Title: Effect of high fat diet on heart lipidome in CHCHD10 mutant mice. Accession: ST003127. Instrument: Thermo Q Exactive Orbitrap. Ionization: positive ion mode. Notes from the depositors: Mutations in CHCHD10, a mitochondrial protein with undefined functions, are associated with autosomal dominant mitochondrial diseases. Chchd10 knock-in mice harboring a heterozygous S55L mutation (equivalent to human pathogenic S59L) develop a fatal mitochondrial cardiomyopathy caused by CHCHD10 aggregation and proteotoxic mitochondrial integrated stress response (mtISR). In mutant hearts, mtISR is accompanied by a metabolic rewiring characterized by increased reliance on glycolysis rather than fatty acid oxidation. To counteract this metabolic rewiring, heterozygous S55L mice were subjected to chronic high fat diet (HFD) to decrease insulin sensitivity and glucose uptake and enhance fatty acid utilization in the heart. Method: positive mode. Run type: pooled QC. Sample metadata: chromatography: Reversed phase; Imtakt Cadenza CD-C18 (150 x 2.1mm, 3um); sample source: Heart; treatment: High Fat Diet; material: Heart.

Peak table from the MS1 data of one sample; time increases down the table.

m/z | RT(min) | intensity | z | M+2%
392.2915 | 19.25 | 2.6e6 | - | -
714.5418 | 19.25 | 1.9e6 | - | -
775.6328 | 19.25 | 1.1e6 | - | -
531.4068 | 19.28 | 2.4e6 | - | -
611.5389 | 19.28 | 2.1e6 | - | -
808.6204 | 19.28 | 2.0e6 | - | -
848.6510 | 19.28 | 1.7e6 | 1 | -
888.6472 | 19.29 | 4.2e6 | 1 | -
822.5957 | 19.29 | 1.8e6 | - | -
735.6594 | 19.29 | 1.3e6 | - | -
388.3416 | 19.31 | 1.5e6 | - | -
667.5291 | 19.31 | 7.0e5 | - | -
1178.7590 | 19.33 | 1.9e6 | - | -
860.6123 | 19.35 | 7.7e6 | 1 | -
766.6105 | 19.37 | 7.4e6 | 1 | -
691.5824 | 19.37 | 1.7e6 | - | -
823.6022 | 19.37 | 6.6e5 | - | -
804.6250 | 19.39 | 4.8e6 | 1 | -
573.4876 | 19.39 | 1.8e6 | - | -
764.5598 | 19.42 | 3.3e6 | 1 | -
832.5213 | 19.42 | 2.8e6 | - | -
690.5779 | 19.42 | 2.0e6 | - | -
591.4983 | 19.42 | 6.4e5 | - | -
895.6906 | 19.43 | 3.5e6 | 1 | 43
881.6750 | 19.43 | 1.3e6 | - | -
632.5233 | 19.43 | 1.3e6 | - | -
758.6024 | 19.43 | 1.1e6 | - | -
756.5814 | 19.46 | 3.4e6 | - | -
628.5510 | 19.46 | 1.3e6 | - | -
846.6351 | 19.48 | 2.1e6 | - | -
758.5684 | 19.50 | 6.1e6 | - | -
732.5518 | 19.50 | 2.9e6 | 1 | -
531.4073 | 19.50 | 2.2e6 | - | -
372.3186 | 19.50 | 1.9e6 | - | -
629.5498 | 19.50 | 1.9e6 | - | -
339.2887 | 19.50 | 1.3e6 | - | -
676.5257 | 19.52 | 5.3e6 | 1 | -
716.5950 | 19.52 | 4.0e6 | 1 | -
639.4956 | 19.52 | 2.4e6 | - | -
655.4691 | 19.52 | 1.4e6 | - | -
738.5825 | 19.54 | 2.5e6 | 1 | -
1186.7609 | 19.54 | 2.2e6 | - | -
391.2836 | 19.54 | 1.1e6 | - | -
635.5156 | 19.54 | 6.4e5 | - | -
388.3418 | 19.54 | 5.4e5 | - | -
774.5422 | 19.56 | 8.5e6 | - | -
960.7688 | 19.56 | 6.4e6 | 1 | -
736.5438 | 19.56 | 3.3e6 | 1 | -
723.5104 | 19.56 | 3.0e6 | - | -
748.5615 | 19.56 | 2.7e6 | - | -
805.5935 | 19.56 | 2.4e6 | - | -
612.5430 | 19.56 | 2.3e6 | - | -
502.2918 | 19.56 | 2.0e6 | - | -
361.2732 | 19.56 | 1.6e6 | - | -
392.2916 | 19.56 | 1.5e6 | - | -
918.6846 | 19.58 | 6.7e6 | 1 | -
484.2818 | 19.58 | 2.0e6 | - | -
826.6280 | 19.60 | 5.8e6 | 1 | -
637.5522 | 19.60 | 2.4e6 | - | -
611.5397 | 19.62 | 5.7e6 | - | -
775.5454 | 19.62 | 4.5e6 | - | -
801.5598 | 19.62 | 3.3e6 | - | -
853.6797 | 19.62 | 1.7e6 | - | -
742.6113 | 19.68 | 3.9e6 | - | -
473.3980 | 19.68 | 2.7e6 | - | -
490.4247 | 19.68 | 2.6e6 | - | -
827.5732 | 19.68 | 2.2e6 | - | -
781.6220 | 19.72 | 4.5e6 | - | -
826.5710 | 19.75 | 3.7e6 | - | -
790.5626 | 19.75 | 2.7e6 | - | -
540.5339 | 19.75 | 1.8e6 | - | -
844.6049 | 19.77 | 2.8e6 | - | -
818.5941 | 19.77 | 2.0e6 | - | -
821.6227 | 19.80 | 9.1e5 | - | -
790.5759 | 19.82 | 6.2e6 | 1 | -
655.5648 | 19.82 | 3.6e6 | 1 | -
815.7141 | 19.82 | 3.3e6 | - | -
766.5735 | 19.84 | 5.9e6 | 1 | -
818.5622 | 19.84 | 3.6e6 | 1 | -
641.5137 | 19.84 | 2.7e6 | 1 | -
625.5184 | 19.84 | 2.6e6 | 1 | -
587.5388 | 19.84 | 1.6e6 | - | -
734.6031 | 19.84 | 1.5e6 | - | -
869.6094 | 19.84 | 1.4e6 | - | -
806.6422 | 19.84 | 1.2e6 | - | -
515.4126 | 19.87 | 8.1e6 | 1 | -
798.6351 | 19.87 | 6.7e6 | 1 | -
532.4390 | 19.87 | 6.6e6 | 1 | -
750.5379 | 19.87 | 5.3e6 | 1 | -
916.7443 | 19.87 | 4.7e6 | 1 | -
534.5244 | 19.87 | 4.5e6 | 1 | -
872.6507 | 19.87 | 2.3e6 | - | -
643.5278 | 19.87 | 1.1e6 | - | -
313.2732 | 19.89 | 2.5e6 | - | -
667.5293 | 19.89 | 1.7e6 | 1 | -
595.5877 | 19.89 | 8.2e5 | - | -
846.6353 | 19.91 | 6.0e6 | 1 | -
663.4948 | 19.91 | 3.3e6 | 1 | -
852.5857 | 19.91 | 2.1e6 | 1 | -
833.6507 | 19.91 | 1.9e6 | 1 | -
868.6062 | 19.91 | 1.7e6 | - | -
795.6097 | 19.91 | 1.5e6 | - | -
1074.0626 | 19.91 | 1.4e6 | 1 | -
816.5556 | 19.91 | 1.3e6 | - | -
745.6198 | 19.91 | 1.1e6 | - | -
775.6025 | 19.91 | 1.1e6 | - | -
826.6599 | 19.91 | 9.5e5 | - | -
852.6462 | 19.93 | 6.6e6 | 1 | 17
807.6343 | 19.93 | 5.3e6 | 1 | 10
552.5348 | 19.93 | 3.5e6 | 1 | -
734.5685 | 19.93 | 3.0e6 | - | -
559.5170 | 19.93 | 2.4e6 | - | -
584.5609 | 19.93 | 2.3e6 | 1 | -
610.6243 | 19.93 | 2.2e6 | 1 | -
679.4694 | 19.93 | 1.4e6 | - | -
581.5723 | 19.93 | 1.0e6 | - | -
596.6088 | 19.93 | 9.2e5 | - | -
810.6303 | 19.93 | 7.2e5 | - | -
804.5889 | 19.95 | 6.9e6 | 1 | -
689.5106 | 19.95 | 3.9e6 | 1 | -
736.5863 | 19.95 | 2.6e6 | - | -
705.4851 | 19.95 | 2.0e6 | 1 | 26
876.6443 | 19.95 | 1.1e6 | - | -
775.5453 | 19.95 | 7.7e5 | - | -
738.5923 | 19.95 | 6.5e5 | - | -
844.6436 | 19.97 | 6.0e6 | 1 | -
798.5393 | 19.97 | 1.6e6 | 1 | -
724.5634 | 19.97 | 1.4e6 | 1 | -
611.1843 | 19.97 | 6.3e5 | - | -
771.6368 | 19.97 | 5.7e5 | - | -
819.6035 | 19.97 | 4.7e5 | - | -
808.5830 | 19.99 | 5.9e6 | 1 | -
785.5910 | 19.99 | 1.5e6 | - | -
622.5398 | 19.99 | 1.5e6 | 1 | -
827.6187 | 19.99 | 1.4e6 | 1 | -
860.6125 | 19.99 | 9.2e5 | - | -
832.5829 | 19.99 | 8.8e5 | 1 | -
532.4109 | 19.99 | 7.9e5 | - | -
1050.8371 | 19.99 | 6.9e5 | - | -
822.5382 | 19.99 | 6.7e5 | - | -
385.2732 | 19.99 | 5.3e5 | - | -
612.1815 | 19.99 | 4.1e5 | - | -
578.5506 | 20.01 | 1.6e6 | 1 | -
560.5398 | 20.01 | 1.4e6 | 1 | -
780.6255 | 20.01 | 1.3e6 | - | -
704.5948 | 20.03 | 2.0e6 | 1 | -
1155.8023 | 20.03 | 1.9e6 | 1 | 30
608.5246 | 20.03 | 1.5e6 | 1 | -
732.6102 | 20.03 | 7.3e5 | - | -
830.5660 | 20.03 | 6.3e5 | - | -
879.6955 | 20.03 | 6.0e5 | - | -
710.5706 | 20.05 | 5.6e6 | 1 | 16
731.5766 | 20.05 | 5.0e6 | 1 | -
890.6619 | 20.05 | 1.4e6 | 1 | -
816.5247 | 20.05 | 1.3e6 | - | -
540.5342 | 20.05 | 1.1e6 | 1 | -
637.5553 | 20.05 | 1.0e6 | - | -
742.5368 | 20.05 | 9.4e5 | 1 | -
768.6257 | 20.05 | 4.7e5 | - | -
715.5278 | 20.05 | 4.1e5 | - | -
793.6131 | 20.08 | 5.4e6 | 1 | -
830.6538 | 20.08 | 1.8e6 | - | -
600.5069 | 20.08 | 1.4e6 | - | -
730.6098 | 20.08 | 1.1e6 | - | -
791.5396 | 20.08 | 8.5e5 | - | -
801.6174 | 20.08 | 6.8e5 | - | -
990.7432 | 20.08 | 6.7e5 | 1 | -
520.5085 | 20.08 | 6.7e5 | - | -
717.5899 | 20.08 | 6.1e5 | - | -
758.6275 | 20.08 | 5.5e5 | - | -
551.6316 | 20.08 | 3.9e5 | - | -
605.5512 | 20.10 | 4.4e6 | 1 | 12
822.5991 | 20.10 | 3.8e6 | 1 | -
806.5673 | 20.10 | 3.4e6 | 1 | -
788.6743 | 20.10 | 2.2e6 | - | -
863.6339 | 20.10 | 1.3e6 | - | -
388.3416 | 20.10 | 1.2e6 | - | -
766.5371 | 20.10 | 6.1e5 | - | -
877.6787 | 20.10 | 6.0e5 | - | -
718.5727 | 20.10 | 5.3e5 | - | -
718.5372 | 20.10 | 4.6e5 | - | -
754.6156 | 20.10 | 4.2e5 | - | -
337.2733 | 20.12 | 3.1e6 | 1 | -
847.6893 | 20.12 | 7.8e5 | - | -
1164.7530 | 20.12 | 7.6e5 | - | -
1134.7874 | 20.12 | 7.4e5 | 1 | -
855.6588 | 20.12 | 6.6e5 | - | -
912.7431 | 20.12 | 5.6e5 | - | -
784.5247 | 20.14 | 1.5e6 | 1 | -
932.7025 | 20.14 | 1.2e6 | - | -
964.7302 | 20.14 | 9.0e5 | 1 | -
648.5554 | 20.14 | 5.4e5 | - | -
766.5744 | 20.16 | 5.1e6 | 1 | 19
792.5884 | 20.16 | 1.9e6 | - | -
816.5519 | 20.16 | 6.9e5 | - | -
954.6845 | 20.16 | 6.4e5 | - | -
821.6510 | 20.17 | 2.2e6 | - | -
853.6788 | 20.17 | 2.1e6 | 1 | -
716.5580 | 20.17 | 1.1e6 | - | -
713.5809 | 20.17 | 7.4e5 | - | -
